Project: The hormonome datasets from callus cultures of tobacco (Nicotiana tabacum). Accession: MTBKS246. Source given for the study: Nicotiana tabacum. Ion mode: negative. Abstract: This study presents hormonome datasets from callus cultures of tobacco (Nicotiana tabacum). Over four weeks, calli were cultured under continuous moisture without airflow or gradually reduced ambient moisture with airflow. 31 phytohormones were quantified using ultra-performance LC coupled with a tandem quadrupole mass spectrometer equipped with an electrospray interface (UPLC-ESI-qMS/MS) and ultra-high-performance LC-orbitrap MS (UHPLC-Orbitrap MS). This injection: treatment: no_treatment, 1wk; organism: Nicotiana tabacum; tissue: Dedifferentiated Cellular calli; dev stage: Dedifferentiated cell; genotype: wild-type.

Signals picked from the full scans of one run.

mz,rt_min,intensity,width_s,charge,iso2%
209.020,15.13,1.0e3,2,-,-
209.020,15.19,1.0e3,5,-,-
214.149,15.19,1.5e6,6,-,-
209.119,15.25,2.2e4,9,-,-
214.063,15.27,1.7e3,7,-,-
214.146,15.34,5.1e3,3,-,-
209.155,15.35,4.4e3,6,-,-
214.072,15.37,9.3e2,3,-,-
214.087,15.42,7.7e3,6,-,-
214.150,15.43,5.2e4,6,-,-
214.003,15.47,2.1e3,12,-,-
214.036,15.48,7.1e2,2,-,-
214.109,15.51,9.3e2,3,-,-
214.080,15.53,9.9e2,3,-,-
214.063,15.54,1.8e3,18,-,-
214.003,15.59,1.2e3,4,-,-
214.036,15.60,1.2e3,2,-,-
209.014,15.61,1.2e3,4,-,-
209.057,15.65,1.7e3,22,-,-
209.013,15.67,1.6e3,9,-,-
214.036,15.69,7.3e2,2,-,-
209.155,15.70,1.4e3,9,-,-
214.154,15.73,1.1e3,3,-,-
214.109,15.80,1.1e3,4,-,-
208.985,15.83,2.2e3,3,-,-
209.005,15.86,5.9e3,149,-,-
214.081,15.90,9.7e2,3,-,-
214.150,15.93,1.4e3,3,-,-
209.101,15.94,1.8e4,6,-,-
214.150,15.97,1.5e3,3,-,-
214.109,15.99,1.6e3,11,-,-
214.072,15.99,9.6e2,3,-,-
209.119,16.00,2.4e4,15,-,-
214.182,16.01,1.5e3,5,-,-
214.154,16.06,9.9e2,3,-,-
209.013,16.06,1.3e3,8,-,-
214.109,16.12,1.2e3,3,-,-
209.082,16.14,3.3e5,6,-,-
209.101,16.14,6.7e4,7,-,-
209.013,16.22,1.2e3,5,-,-
214.003,16.22,2.3e3,16,-,-
214.154,16.22,1.6e3,3,-,-
209.046,16.24,7.6e3,149,-,-
214.109,16.25,1.2e3,3,-,-
214.036,16.26,9.6e2,2,-,-
214.063,16.32,1.7e3,7,-,-
214.072,16.34,1.1e3,3,-,-
209.021,16.35,1.1e3,4,-,-
214.036,16.42,7.7e2,3,-,-
213.952,16.43,1.2e3,5,-,-
209.155,16.44,2.7e3,10,-,-
214.072,16.45,8.7e2,5,-,-
209.013,16.48,1.5e3,8,-,-
209.020,16.48,1.0e3,2,-,-
214.145,16.48,3.7e3,13,-,-
214.109,16.50,9.6e2,2,-,-
214.062,16.51,1.6e3,4,-,-
209.021,16.58,1.0e3,3,-,-
214.117,16.58,7.2e3,8,-,-
209.009,16.68,3.8e3,60,-,-
208.940,16.69,4.2e3,45,-,-
214.153,16.71,2.9e3,10,-,-
209.155,16.71,1.1e3,6,-,-
209.057,16.72,1.9e3,12,-,-
214.109,16.73,9.4e2,4,-,-
209.021,16.75,1.3e3,10,-,-
209.013,16.78,1.3e3,15,-,-
209.155,16.87,1.8e3,10,-,-
214.036,16.87,9.5e2,2,-,-
214.153,16.94,1.6e3,4,-,-
209.014,16.96,1.1e3,3,-,-
214.109,16.97,8.8e2,3,-,-
214.063,16.98,1.6e3,4,-,-
333.156,17.06,4.3e3,6,-,-
330.983,17.06,1.4e3,6,-,-
331.131,17.10,3.4e3,6,-,-
331.104,17.10,2.8e3,14,-,-
331.187,17.11,2.3e3,3,-,-
333.099,17.14,2.5e3,5,-,-
333.182,17.15,3.4e3,8,-,-
331.177,17.15,1.1e5,8,-,-
333.208,17.16,3.0e3,5,-,-
333.120,17.17,2.6e3,3,-,-
333.150,17.18,1.1e4,5,-,-
331.140,17.20,1.3e4,19,-,-
331.192,17.25,1.6e3,4,-,-
333.120,17.27,1.9e3,3,-,-
333.099,17.28,2.2e3,10,-,-
331.249,17.28,1.5e4,5,-,-
331.120,17.28,6.4e3,11,-,-
331.046,17.30,2.0e3,2,-,-
333.111,17.30,2.8e3,9,-,-
333.219,17.31,1.4e3,4,-,-
333.120,17.32,2.0e3,3,-,-
333.229,17.34,2.2e3,11,-,-
331.167,17.34,2.8e3,14,-,-
333.192,17.38,2.8e4,6,-,-
331.203,17.41,4.1e3,7,-,-
333.147,17.41,1.8e3,6,-,-
333.111,17.41,1.6e3,2,-,-
331.192,17.42,1.4e3,5,-,-
333.156,17.42,5.0e3,41,-,-
333.208,17.47,1.7e3,8,-,-
333.229,17.47,1.5e3,3,-,-
333.031,17.48,8.4e3,7,-,-
333.111,17.50,2.4e3,6,-,-
333.245,17.51,4.8e3,4,-,-
331.240,17.52,5.8e5,6,-,-
331.250,17.59,5.6e3,4,-,-
333.111,17.60,2.1e3,4,-,-
331.192,17.61,3.9e3,8,-,-
331.203,17.62,3.5e3,9,-,-
333.022,17.64,1.9e3,3,-,-
333.099,17.66,2.5e3,8,-,-
331.240,17.70,1.8e5,6,-,-
333.229,17.72,1.9e3,5,-,-
333.111,17.73,2.1e3,5,-,-
333.182,17.73,2.0e3,8,-,-
331.168,17.74,2.0e3,12,-,-
333.023,17.75,1.1e3,3,-,-
333.099,17.82,1.5e3,2,-,-
333.120,17.83,2.6e3,10,-,-
331.131,17.83,2.3e3,4,-,-
331.192,17.85,2.1e3,2,-,-
333.099,17.85,1.6e3,2,-,-
333.031,17.86,3.2e3,4,-,-
333.111,17.86,1.9e3,7,-,-
333.182,17.87,1.8e3,5,-,-
331.177,17.90,9.1e4,15,-,-
333.111,17.94,2.4e3,4,-,-
331.203,17.94,5.9e3,7,-,-
331.070,17.95,2.1e3,6,-,-
331.095,17.96,1.8e3,6,-,-
333.023,17.97,1.7e3,4,-,-
333.228,17.97,1.5e3,2,-,-
330.983,17.98,1.4e3,3,-,-
331.192,18.01,2.6e3,5,-,-
333.168,18.02,2.7e6,6,-,-
331.095,18.07,2.5e3,4,-,-
331.167,18.09,2.5e3,10,-,-
331.131,18.09,1.6e3,5,-,-
331.104,18.12,3.8e3,14,-,-
333.023,18.13,2.5e3,8,-,-
333.100,18.17,1.8e3,5,-,-
333.284,18.20,1.8e3,6,-,-
331.249,18.20,1.2e4,8,-,-
333.111,18.21,1.4e3,2,-,-
333.050,18.24,1.9e3,2,-,-
331.131,18.26,1.6e3,2,-,-
330.984,18.26,1.6e3,4,-,-
333.112,18.29,1.9e3,9,-,-
333.023,18.29,1.6e3,3,-,-
331.177,18.29,8.9e4,10,-,-
333.075,18.30,3.4e3,8,-,-
333.182,18.30,2.8e3,8,-,-
331.153,18.30,3.4e4,9,-,-
331.240,18.33,2.1e3,12,-,-
333.157,18.33,4.9e3,22,-,-
333.208,18.35,1.8e3,7,-,-
333.120,18.40,2.2e3,3,-,-
331.083,18.42,1.6e3,3,-,-
330.984,18.42,1.5e3,3,-,-
333.192,18.46,7.6e4,6,-,-
331.192,18.48,2.0e3,5,-,-
331.131,18.48,1.8e3,2,-,-
331.140,18.49,7.9e3,32,-,-
328.120,18.53,1.8e3,3,-,-
322.138,18.57,1.4e3,2,-,-
322.151,18.58,5.8e3,5,-,-
328.222,18.58,1.5e5,7,-,-
328.120,18.66,2.4e3,4,-,-
328.149,18.68,3.6e3,14,-,-
328.177,18.69,4.6e3,8,-,-
322.151,18.69,1.7e3,3,-,-
322.166,18.77,2.4e3,16,-,-
328.119,18.78,3.1e3,10,-,-
322.138,18.80,1.6e3,2,-,-
328.139,18.83,6.9e3,7,-,-
322.203,18.84,1.3e3,4,-,-
328.223,18.87,7.4e5,7,-,-
322.175,18.89,4.8e3,12,-,-
322.188,18.95,2.3e3,6,-,-
322.166,18.96,2.5e3,9,-,-
328.140,18.99,2.9e3,11,-,-
322.138,18.99,1.9e3,5,-,-
322.203,19.03,2.0e3,9,-,-
328.089,19.04,1.2e3,2,-,-
328.175,19.07,4.3e3,7,-,-
328.053,19.09,1.4e3,2,-,-
328.149,19.09,3.8e3,9,-,-
322.094,19.14,1.9e3,6,-,-
328.149,19.18,2.8e3,4,-,-
322.138,19.18,3.3e3,7,-,-
328.130,19.19,3.2e3,6,-,-
322.166,19.23,3.3e3,10,-,-
322.094,19.28,1.4e3,4,-,-
328.129,19.30,8.5e2,3,-,-
328.139,19.32,4.1e3,8,-,-
328.148,19.34,1.9e3,4,-,-
322.211,19.36,2.1e3,7,-,-
328.213,19.39,1.5e3,4,-,-
322.130,19.41,1.7e3,4,-,-
328.177,19.42,2.3e3,17,-,-
328.148,19.42,1.3e3,2,-,-
328.089,19.46,1.6e3,2,-,-
322.130,19.48,1.3e3,2,-,-
322.175,19.51,5.8e3,10,-,-
322.166,19.54,2.6e3,15,-,-
328.223,19.55,6.9e6,6,-,-
322.203,19.58,5.1e4,7,-,-
328.185,19.60,1.9e4,13,-,-
328.140,19.73,2.3e3,5,-,-
328.249,19.73,1.7e3,3,-,-
328.177,19.74,2.1e3,2,-,-
322.093,19.75,1.4e3,3,-,-
328.249,19.79,2.5e3,6,-,-
322.093,19.84,1.2e3,3,-,-
322.152,19.89,1.1e3,3,-,-
322.211,19.98,4.0e3,7,-,-
322.188,19.98,2.9e3,5,-,-
328.213,19.99,1.6e3,4,-,-
322.150,20.04,1.5e3,3,-,-
328.140,20.05,3.5e3,16,-,-
328.120,20.05,1.6e3,2,-,-
322.136,20.07,3.5e4,8,-,-
328.149,20.09,4.3e3,9,-,-
328.177,20.13,1.4e3,3,-,-
328.213,20.18,1.6e3,13,-,-
322.211,20.23,1.6e3,3,-,-
322.211,20.29,1.2e3,2,-,-
328.212,20.29,1.3e3,4,-,-
328.177,20.29,1.2e3,3,-,-
328.119,20.30,1.5e3,4,-,-
328.212,20.38,1.5e3,3,-,-
